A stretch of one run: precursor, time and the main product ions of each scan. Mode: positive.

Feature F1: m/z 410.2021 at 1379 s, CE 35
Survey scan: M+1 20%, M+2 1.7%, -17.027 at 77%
m/z 392.769 100

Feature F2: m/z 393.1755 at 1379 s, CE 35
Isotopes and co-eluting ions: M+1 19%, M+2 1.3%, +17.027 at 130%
m/z 127.005 29; 145.043 100; 231.076 7; 339.009 10; 356.899 37; 374.841 74

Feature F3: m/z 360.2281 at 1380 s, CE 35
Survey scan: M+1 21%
m/z 130.087 14; 132.137 14; 159.143 40; 187.052 13; 188.184 74; 205.079 24; 255.112 52; 256.165 43; 273.219 100; 314.190 13

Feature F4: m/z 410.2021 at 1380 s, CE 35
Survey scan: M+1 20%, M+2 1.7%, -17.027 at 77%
m/z 393.109 24; 393.994 100

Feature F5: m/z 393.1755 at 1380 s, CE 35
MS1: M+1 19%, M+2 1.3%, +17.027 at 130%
m/z 127.119 36; 127.858 12; 144.970 100; 146.053 42; 231.191 13; 357.097 50; 358.098 32; 358.948 9; 374.986 93; 376.051 61

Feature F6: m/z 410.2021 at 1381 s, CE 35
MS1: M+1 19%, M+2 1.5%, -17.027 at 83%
m/z 392.288 21; 392.925 100

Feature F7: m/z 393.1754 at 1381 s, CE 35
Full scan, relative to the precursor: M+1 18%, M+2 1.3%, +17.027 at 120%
m/z 127.082 27; 144.989 100; 231.020 7; 339.084 10; 357.016 42; 374.250 11; 374.955 68

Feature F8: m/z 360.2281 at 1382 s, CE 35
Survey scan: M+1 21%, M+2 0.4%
m/z 130.089 16; 187.044 15; 188.202 64; 205.155 19; 226.151 12; 231.197 11; 255.246 45; 256.181 36; 273.129 100; 301.288 11

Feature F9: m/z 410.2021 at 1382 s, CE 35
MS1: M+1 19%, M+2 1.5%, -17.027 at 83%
m/z 393.785 100

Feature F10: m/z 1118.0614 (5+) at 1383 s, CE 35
m/z 1084.184 69; 1100.227 39; 1105.393 51; 1331.580 43; 1335.748 39; 1356.234 100; 1356.839 83; 1360.599 54; 1368.975 75; 1372.330 73

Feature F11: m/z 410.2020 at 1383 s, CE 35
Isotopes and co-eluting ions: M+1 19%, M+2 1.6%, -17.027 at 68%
m/z 392.094 11; 392.850 100

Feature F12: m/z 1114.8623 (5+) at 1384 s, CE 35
m/z 1081.196 54; 1097.067 23; 1278.983 24; 1327.705 33; 1330.543 23; 1332.003 31; 1348.040 43; 1352.584 100; 1364.559 33; 1368.500 44

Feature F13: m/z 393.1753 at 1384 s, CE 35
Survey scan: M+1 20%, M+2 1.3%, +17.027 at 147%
m/z 127.051 27; 144.953 100; 231.139 7; 338.960 10; 357.117 31; 374.142 9; 374.890 68

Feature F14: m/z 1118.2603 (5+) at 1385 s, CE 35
m/z 1084.505 27; 1100.494 24; 1105.272 31; 1331.147 29; 1331.936 24; 1355.840 22; 1356.686 100; 1360.698 32; 1368.436 31; 1372.624 37

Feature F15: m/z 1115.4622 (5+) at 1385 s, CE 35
m/z 1080.684 31; 1279.326 39; 1331.762 31; 1348.113 29; 1352.391 100; 1353.298 73; 1357.250 31; 1360.817 31; 1365.272 35; 1368.572 33

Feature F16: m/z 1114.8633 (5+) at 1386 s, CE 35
m/z 1081.521 42; 1328.201 26; 1331.420 22; 1348.295 28; 1352.042 43; 1353.084 100; 1364.594 42; 1365.569 19; 1368.235 21; 1369.168 37

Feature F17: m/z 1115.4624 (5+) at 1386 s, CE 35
m/z 1081.383 62; 1278.970 29; 1328.055 52; 1331.603 33; 1352.434 48; 1353.073 100; 1356.827 40; 1364.505 32; 1365.456 48; 1369.029 61

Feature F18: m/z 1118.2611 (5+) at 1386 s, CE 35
m/z 1105.351 44; 1331.541 43; 1335.013 43; 1335.988 35; 1351.669 36; 1356.024 63; 1356.787 100; 1360.547 47; 1372.529 58; 1375.260 39

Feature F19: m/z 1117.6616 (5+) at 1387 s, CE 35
m/z 1084.108 64; 1098.069 36; 1278.757 43; 1331.705 35; 1335.462 41; 1351.472 35; 1356.125 100; 1368.179 41; 1368.866 39; 1372.176 47

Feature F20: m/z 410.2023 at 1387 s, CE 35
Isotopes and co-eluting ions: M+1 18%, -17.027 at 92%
m/z 392.347 24; 393.021 100

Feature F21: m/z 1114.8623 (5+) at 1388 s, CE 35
m/z 1081.076 27; 1278.792 19; 1328.007 21; 1332.060 19; 1352.090 26; 1353.046 100; 1356.706 23; 1364.570 24; 1365.403 24; 1368.915 53

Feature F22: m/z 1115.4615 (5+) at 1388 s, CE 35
m/z 1081.479 37; 1279.462 20; 1328.449 24; 1332.352 23; 1348.833 18; 1352.853 100; 1356.980 30; 1364.708 30; 1365.569 21; 1368.952 45

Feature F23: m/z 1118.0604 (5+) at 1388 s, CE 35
m/z 1084.242 48; 1105.292 32; 1278.930 25; 1331.974 20; 1335.730 33; 1352.192 24; 1356.495 100; 1360.597 41; 1368.936 39; 1372.538 49

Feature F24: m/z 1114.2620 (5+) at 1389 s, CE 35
m/z 1080.766 39; 1278.632 81; 1327.212 67; 1331.392 77; 1335.613 38; 1351.074 28; 1352.149 100; 1364.578 39; 1368.092 45; 1370.574 37

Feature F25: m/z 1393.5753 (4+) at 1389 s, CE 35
m/z 1335.199 34; 1351.277 64; 1353.079 23; 1357.392 21; 1371.233 89; 1377.837 26; 1699.259 27; 1705.192 100; 1781.356 28; 1791.783 22

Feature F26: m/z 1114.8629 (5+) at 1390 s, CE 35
m/z 1081.830 35; 1324.763 26; 1331.072 35; 1348.171 26; 1352.414 100; 1353.364 51; 1356.578 37; 1364.496 29; 1368.397 36; 1369.232 29

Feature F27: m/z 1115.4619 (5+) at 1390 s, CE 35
m/z 1081.328 29; 1097.388 16; 1279.339 23; 1327.864 32; 1331.705 26; 1348.534 20; 1352.773 100; 1356.600 19; 1364.927 27; 1368.833 42

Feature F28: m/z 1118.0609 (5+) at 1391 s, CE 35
m/z 1084.380 37; 1100.146 21; 1105.246 27; 1331.775 28; 1335.831 20; 1352.080 31; 1356.435 100; 1360.522 39; 1368.871 37; 1372.780 23

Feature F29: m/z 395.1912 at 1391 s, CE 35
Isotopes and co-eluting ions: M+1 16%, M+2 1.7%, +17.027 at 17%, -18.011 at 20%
m/z 127.000 4; 129.126 6; 230.891 32; 248.909 45; 332.852 4; 358.932 7; 376.151 55; 376.842 100

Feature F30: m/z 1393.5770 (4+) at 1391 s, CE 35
m/z 1335.238 33; 1347.009 21; 1351.309 49; 1357.617 21; 1371.239 86; 1648.848 23; 1699.079 26; 1705.105 100; 1775.651 23; 1791.545 23

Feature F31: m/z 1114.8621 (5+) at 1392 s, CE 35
m/z 1081.644 53; 1097.201 28; 1327.778 35; 1347.928 29; 1352.575 100; 1353.604 48; 1356.502 35; 1364.544 29; 1365.429 36; 1368.999 33

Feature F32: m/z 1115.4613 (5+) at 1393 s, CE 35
m/z 1081.646 28; 1328.156 18; 1330.691 17; 1332.297 18; 1348.049 19; 1352.751 100; 1357.165 22; 1365.205 31; 1368.614 32; 1369.307 18

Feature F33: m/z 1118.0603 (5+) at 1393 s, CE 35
m/z 1084.353 32; 1105.290 32; 1331.692 46; 1336.200 29; 1351.924 33; 1355.726 31; 1356.502 100; 1360.602 50; 1368.761 35; 1372.687 29

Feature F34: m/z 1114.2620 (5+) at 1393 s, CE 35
m/z 1080.560 47; 1096.712 46; 1271.651 39; 1278.672 73; 1326.944 37; 1342.274 36; 1347.513 43; 1351.782 100; 1360.782 49; 1368.146 97

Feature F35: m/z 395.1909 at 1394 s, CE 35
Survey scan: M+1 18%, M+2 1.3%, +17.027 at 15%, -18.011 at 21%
m/z 129.021 4; 147.069 5; 231.069 19; 248.963 39; 375.962 23; 376.722 100

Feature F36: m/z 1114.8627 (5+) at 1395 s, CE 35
m/z 1081.005 26; 1081.830 28; 1279.115 25; 1327.826 30; 1332.008 41; 1335.987 24; 1352.507 100; 1353.610 49; 1364.274 25; 1368.962 37

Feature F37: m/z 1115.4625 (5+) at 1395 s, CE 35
m/z 1279.028 36; 1328.038 36; 1330.826 29; 1332.452 24; 1352.536 100; 1353.469 26; 1356.635 32; 1364.462 27; 1365.356 30; 1368.834 55

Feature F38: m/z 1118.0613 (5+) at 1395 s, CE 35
m/z 1084.463 23; 1105.363 25; 1327.480 17; 1331.643 36; 1335.028 21; 1356.346 100; 1360.666 22; 1368.500 30; 1369.412 22; 1372.580 24

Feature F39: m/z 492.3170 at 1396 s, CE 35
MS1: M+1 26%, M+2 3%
m/z 448.350 100

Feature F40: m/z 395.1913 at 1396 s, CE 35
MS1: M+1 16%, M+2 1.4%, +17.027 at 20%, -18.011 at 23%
m/z 126.975 4; 146.950 4; 230.957 18; 248.926 28; 359.334 5; 372.022 6; 375.882 11; 376.750 100

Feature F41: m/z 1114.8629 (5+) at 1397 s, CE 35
m/z 1081.419 30; 1096.853 19; 1328.195 22; 1331.596 27; 1351.867 32; 1352.918 100; 1357.029 19; 1365.046 32; 1368.726 54; 1371.595 20

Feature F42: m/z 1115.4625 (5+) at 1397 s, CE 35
m/z 1081.338 34; 1278.904 17; 1327.811 31; 1331.277 17; 1332.295 18; 1348.345 22; 1352.759 100; 1356.604 26; 1364.899 33; 1368.832 44

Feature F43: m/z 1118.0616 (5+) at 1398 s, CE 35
m/z 1084.576 65; 1105.200 44; 1279.037 37; 1334.564 56; 1335.770 50; 1355.977 75; 1356.742 100; 1360.469 84; 1369.213 56; 1372.692 61

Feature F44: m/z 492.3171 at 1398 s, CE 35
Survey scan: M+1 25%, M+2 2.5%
m/z 406.395 4; 448.339 100

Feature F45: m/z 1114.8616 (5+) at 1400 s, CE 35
m/z 1081.521 24; 1327.852 22; 1332.142 17; 1352.652 100; 1353.904 21; 1357.151 18; 1364.897 27; 1365.864 16; 1368.546 28; 1369.296 16

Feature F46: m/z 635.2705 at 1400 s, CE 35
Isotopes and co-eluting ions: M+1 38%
m/z 480.264 6; 498.164 5; 589.422 5; 617.218 100

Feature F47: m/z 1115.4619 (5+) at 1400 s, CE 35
m/z 1081.426 55; 1328.387 42; 1336.384 38; 1348.497 35; 1351.948 45; 1352.616 100; 1353.314 45; 1357.387 37; 1365.251 57; 1368.719 79

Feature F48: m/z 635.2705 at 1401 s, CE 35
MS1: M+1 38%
m/z 480.230 6; 498.200 7; 589.282 4; 617.312 100; 618.211 60

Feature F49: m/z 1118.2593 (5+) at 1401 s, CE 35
m/z 1084.407 42; 1098.013 25; 1105.250 37; 1328.294 28; 1352.315 24; 1355.789 34; 1356.706 100; 1360.603 29; 1365.051 33; 1372.872 32

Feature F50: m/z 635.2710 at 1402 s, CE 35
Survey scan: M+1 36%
m/z 480.228 6; 498.195 5; 589.277 4; 617.216 100; 618.233 32

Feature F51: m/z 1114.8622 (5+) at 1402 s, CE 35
m/z 1080.959 29; 1279.085 24; 1327.774 24; 1331.003 21; 1348.225 31; 1352.500 100; 1356.133 25; 1364.193 25; 1365.113 36; 1368.591 43

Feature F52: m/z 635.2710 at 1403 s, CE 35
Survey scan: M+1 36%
m/z 480.285 5; 498.252 6; 589.263 5; 617.225 100; 618.253 53

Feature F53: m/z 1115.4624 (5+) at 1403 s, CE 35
m/z 1081.614 35; 1097.106 17; 1279.183 19; 1328.092 22; 1330.653 15; 1352.670 100; 1356.596 21; 1364.816 24; 1368.777 43; 1371.544 16

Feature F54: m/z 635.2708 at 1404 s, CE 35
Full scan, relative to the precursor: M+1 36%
m/z 480.190 5; 498.178 5; 589.302 5; 617.232 100; 618.257 31

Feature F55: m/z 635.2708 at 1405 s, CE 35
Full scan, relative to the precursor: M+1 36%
m/z 480.249 6; 498.150 7; 589.262 5; 590.376 5; 617.289 100; 618.229 75

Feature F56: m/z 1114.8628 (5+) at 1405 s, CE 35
m/z 1081.135 46; 1278.688 32; 1327.928 34; 1330.768 38; 1351.963 58; 1352.626 100; 1356.650 31; 1364.083 32; 1365.029 43; 1368.337 42

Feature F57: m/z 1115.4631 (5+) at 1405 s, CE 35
m/z 1081.411 38; 1279.001 21; 1327.692 18; 1331.528 24; 1332.572 18; 1352.714 100; 1356.531 18; 1365.032 24; 1368.727 29; 1371.304 19

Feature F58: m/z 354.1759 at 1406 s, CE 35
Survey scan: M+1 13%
m/z 105.116 5; 127.119 5; 230.935 40; 248.868 17; 301.118 24; 318.124 14; 318.826 100

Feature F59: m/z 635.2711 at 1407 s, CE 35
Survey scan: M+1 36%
m/z 480.231 4; 498.150 5; 589.312 6; 617.252 100; 618.230 27

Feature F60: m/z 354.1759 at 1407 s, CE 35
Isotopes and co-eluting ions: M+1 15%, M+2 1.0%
m/z 105.077 5; 127.102 7; 230.951 45; 249.040 17; 300.964 30; 318.356 29; 318.958 100

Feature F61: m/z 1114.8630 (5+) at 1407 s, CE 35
m/z 1081.095 32; 1279.005 29; 1331.116 24; 1335.990 24; 1347.934 20; 1352.477 100; 1356.387 26; 1361.214 22; 1365.094 30; 1368.329 24

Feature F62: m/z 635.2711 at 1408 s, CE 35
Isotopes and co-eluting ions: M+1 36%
m/z 472.161 5; 480.195 6; 481.274 5; 498.217 6; 589.274 10; 590.319 10; 607.218 6; 608.213 6; 617.265 82; 618.296 100

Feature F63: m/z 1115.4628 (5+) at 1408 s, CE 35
m/z 1081.330 24; 1082.120 18; 1327.469 24; 1330.739 25; 1332.008 27; 1347.979 23; 1352.735 100; 1356.386 23; 1365.219 25; 1368.795 45

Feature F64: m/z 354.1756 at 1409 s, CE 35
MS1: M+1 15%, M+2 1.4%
m/z 127.036 6; 230.951 41; 248.885 19; 300.949 28; 318.303 31; 318.926 100

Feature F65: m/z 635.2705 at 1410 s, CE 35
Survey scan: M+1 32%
m/z 472.198 5; 480.241 5; 498.068 4; 589.223 14; 607.166 9; 617.219 100

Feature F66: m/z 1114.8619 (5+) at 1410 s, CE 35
m/z 1097.126 29; 1327.202 33; 1331.706 57; 1348.012 28; 1352.139 100; 1352.800 69; 1356.607 45; 1364.009 28; 1365.042 47; 1368.549 61

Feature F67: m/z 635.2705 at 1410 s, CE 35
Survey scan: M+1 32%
m/z 454.102 6; 472.178 11; 480.205 6; 498.148 7; 589.280 16; 590.305 16; 607.184 18; 608.280 11; 617.231 100; 618.269 86

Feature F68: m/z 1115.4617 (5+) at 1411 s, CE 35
m/z 1081.406 38; 1279.272 22; 1327.520 22; 1332.012 21; 1348.280 21; 1352.627 100; 1356.726 36; 1364.561 34; 1368.343 20; 1368.990 25

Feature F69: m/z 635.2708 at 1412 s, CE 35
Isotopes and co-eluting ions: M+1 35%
m/z 472.173 6; 589.286 14; 590.289 5; 607.196 10; 617.256 100; 618.217 17

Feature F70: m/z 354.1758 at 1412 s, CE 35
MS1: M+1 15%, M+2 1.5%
m/z 105.060 5; 127.052 6; 230.892 39; 249.019 16; 301.060 29; 318.281 21; 318.917 100

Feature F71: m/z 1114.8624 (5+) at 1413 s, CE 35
m/z 1081.142 28; 1279.070 22; 1328.009 20; 1347.819 16; 1352.493 100; 1356.197 24; 1364.074 19; 1364.929 29; 1368.260 26; 1370.817 17

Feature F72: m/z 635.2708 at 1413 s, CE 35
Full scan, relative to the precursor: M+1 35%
m/z 454.196 7; 472.273 18; 480.155 5; 498.178 9; 589.236 26; 590.246 19; 607.118 26; 608.259 14; 617.226 100; 618.240 65

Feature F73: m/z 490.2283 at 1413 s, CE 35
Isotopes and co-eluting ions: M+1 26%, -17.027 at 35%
m/z 151.180 7; 179.140 16; 207.126 100; 224.983 58; 230.936 7; 437.119 10; 455.004 24; 471.548 7; 472.331 34; 472.989 42

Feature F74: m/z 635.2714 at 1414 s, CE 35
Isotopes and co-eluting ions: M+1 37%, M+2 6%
m/z 472.198 6; 589.258 13; 590.218 4; 607.125 12; 617.251 100; 618.214 15

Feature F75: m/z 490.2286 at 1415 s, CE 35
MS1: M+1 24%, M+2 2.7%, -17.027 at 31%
m/z 151.148 6; 179.161 16; 207.058 100; 225.028 65; 230.824 7; 436.891 15; 454.377 9; 455.057 17; 472.380 37; 473.033 28

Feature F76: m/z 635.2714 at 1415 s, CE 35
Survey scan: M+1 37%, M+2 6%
m/z 454.307 9; 471.662 9; 472.299 15; 498.144 9; 589.227 32; 590.272 20; 607.210 36; 608.167 17; 617.190 100; 618.229 62

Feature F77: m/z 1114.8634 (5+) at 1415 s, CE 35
m/z 1081.140 29; 1097.226 22; 1279.064 36; 1327.544 34; 1331.474 21; 1348.091 32; 1352.536 100; 1356.394 43; 1364.568 30; 1368.723 41

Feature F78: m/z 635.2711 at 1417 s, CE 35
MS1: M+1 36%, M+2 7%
m/z 454.094 4; 472.243 6; 589.193 15; 590.299 6; 607.198 14; 608.292 4; 617.194 100; 618.296 18

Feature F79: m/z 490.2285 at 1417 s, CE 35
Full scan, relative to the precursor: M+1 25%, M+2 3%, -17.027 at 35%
m/z 151.085 9; 179.132 15; 189.169 6; 207.103 100; 225.088 60; 436.988 13; 454.389 5; 455.024 18; 471.236 6; 472.720 74

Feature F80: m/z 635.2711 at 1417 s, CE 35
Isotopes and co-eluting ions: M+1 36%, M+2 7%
m/z 454.177 8; 472.249 19; 473.310 6; 498.170 8; 589.298 29; 590.304 19; 607.191 30; 608.212 17; 617.247 100; 618.248 59

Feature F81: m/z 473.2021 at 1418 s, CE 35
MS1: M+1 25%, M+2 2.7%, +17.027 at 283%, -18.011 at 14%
m/z 149.124 9; 166.841 8; 207.187 73; 225.181 100; 249.164 12; 291.352 10; 333.201 12; 411.193 8; 437.291 12; 454.721 94

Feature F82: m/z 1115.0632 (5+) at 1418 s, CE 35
m/z 1081.557 32; 1327.918 26; 1331.027 27; 1332.110 30; 1347.883 25; 1352.586 100; 1356.802 28; 1364.373 32; 1365.235 29; 1368.785 59

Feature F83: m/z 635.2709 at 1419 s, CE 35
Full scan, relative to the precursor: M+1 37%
m/z 472.301 6; 589.200 16; 590.288 6; 607.241 13; 617.225 100; 618.311 19

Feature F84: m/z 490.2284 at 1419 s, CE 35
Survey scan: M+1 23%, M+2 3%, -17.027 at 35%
m/z 151.107 7; 179.176 19; 207.026 100; 225.208 49; 249.107 4; 436.654 9; 437.255 6; 454.903 19; 471.447 9; 472.730 71

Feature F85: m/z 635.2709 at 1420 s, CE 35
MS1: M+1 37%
m/z 454.252 7; 472.268 15; 480.212 6; 498.183 7; 589.272 25; 590.274 15; 607.186 28; 608.288 12; 617.225 100; 618.274 50

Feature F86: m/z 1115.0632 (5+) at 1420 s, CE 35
m/z 1080.930 30; 1327.410 28; 1330.783 33; 1348.013 29; 1351.871 34; 1352.756 100; 1356.790 29; 1364.393 29; 1365.276 32; 1368.812 41

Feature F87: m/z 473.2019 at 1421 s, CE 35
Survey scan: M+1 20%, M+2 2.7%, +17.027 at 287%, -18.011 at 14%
m/z 149.169 9; 167.069 11; 189.141 9; 207.136 29; 225.201 61; 344.953 10; 426.918 9; 436.946 31; 454.193 17; 455.093 100

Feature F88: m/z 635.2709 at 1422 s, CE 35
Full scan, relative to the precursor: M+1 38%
m/z 472.280 7; 589.243 15; 590.359 6; 607.161 14; 608.323 4; 617.182 100; 618.207 18

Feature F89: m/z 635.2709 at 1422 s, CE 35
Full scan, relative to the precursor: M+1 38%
m/z 454.322 7; 470.203 5; 472.190 16; 480.232 6; 498.181 7; 589.261 27; 590.320 6; 607.240 27; 617.182 100; 618.238 18

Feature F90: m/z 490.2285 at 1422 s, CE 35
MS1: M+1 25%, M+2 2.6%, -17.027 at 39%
m/z 179.093 16; 207.115 100; 225.107 47; 230.973 7; 437.151 17; 454.987 12; 471.532 13; 472.216 24; 472.936 65; 480.738 13

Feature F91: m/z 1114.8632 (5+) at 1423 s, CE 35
m/z 1081.156 37; 1278.801 24; 1327.834 37; 1331.046 34; 1331.921 22; 1352.487 100; 1356.786 32; 1364.265 23; 1365.077 26; 1368.306 37

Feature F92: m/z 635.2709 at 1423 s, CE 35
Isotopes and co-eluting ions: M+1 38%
m/z 472.154 6; 473.243 8; 474.184 5; 590.235 8; 591.247 28; 608.282 13; 609.298 19; 617.569 7; 618.271 27; 619.228 100

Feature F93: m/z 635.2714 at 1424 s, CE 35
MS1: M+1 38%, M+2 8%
m/z 472.271 7; 589.221 15; 590.263 6; 607.228 15; 617.215 100; 618.293 17

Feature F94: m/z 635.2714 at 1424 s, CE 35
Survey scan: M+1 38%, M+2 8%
m/z 454.190 10; 471.662 7; 472.309 16; 498.188 8; 589.292 31; 590.304 16; 607.262 33; 608.225 13; 617.210 100; 618.259 49

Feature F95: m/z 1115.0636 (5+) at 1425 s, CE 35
m/z 1080.989 43; 1327.695 30; 1330.876 25; 1331.867 32; 1336.094 25; 1351.899 46; 1352.703 100; 1356.723 31; 1364.789 37; 1368.606 43

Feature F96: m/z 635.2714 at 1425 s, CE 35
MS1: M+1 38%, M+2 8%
m/z 456.279 5; 472.111 6; 473.395 10; 474.202 6; 590.429 12; 591.308 25; 608.222 11; 609.217 19; 618.223 27; 619.237 100

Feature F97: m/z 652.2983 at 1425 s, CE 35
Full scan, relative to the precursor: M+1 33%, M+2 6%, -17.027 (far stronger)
m/z 278.794 6; 472.178 10; 488.394 8; 588.347 7; 605.269 16; 606.178 22; 616.332 10; 624.124 26; 633.428 22; 634.197 100

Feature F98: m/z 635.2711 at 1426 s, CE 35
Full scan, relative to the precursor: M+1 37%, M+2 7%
m/z 454.121 4; 472.216 8; 589.259 17; 590.359 7; 607.126 14; 608.292 5; 617.264 100; 618.205 18

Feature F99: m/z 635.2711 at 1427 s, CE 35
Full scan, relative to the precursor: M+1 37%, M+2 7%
m/z 454.255 9; 472.249 20; 480.169 6; 498.172 8; 589.260 35; 590.346 15; 607.175 35; 608.225 12; 617.224 100; 618.214 37

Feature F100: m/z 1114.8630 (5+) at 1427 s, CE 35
m/z 1081.044 48; 1279.304 25; 1323.140 22; 1327.590 26; 1330.476 27; 1348.051 40; 1352.475 100; 1356.653 30; 1364.964 41; 1368.705 43

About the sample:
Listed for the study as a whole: Physcomitrium patens, blank sample
Mass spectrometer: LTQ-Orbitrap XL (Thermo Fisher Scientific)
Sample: tissue: gametophore; treatment: control; strain: Gransden
Dataset: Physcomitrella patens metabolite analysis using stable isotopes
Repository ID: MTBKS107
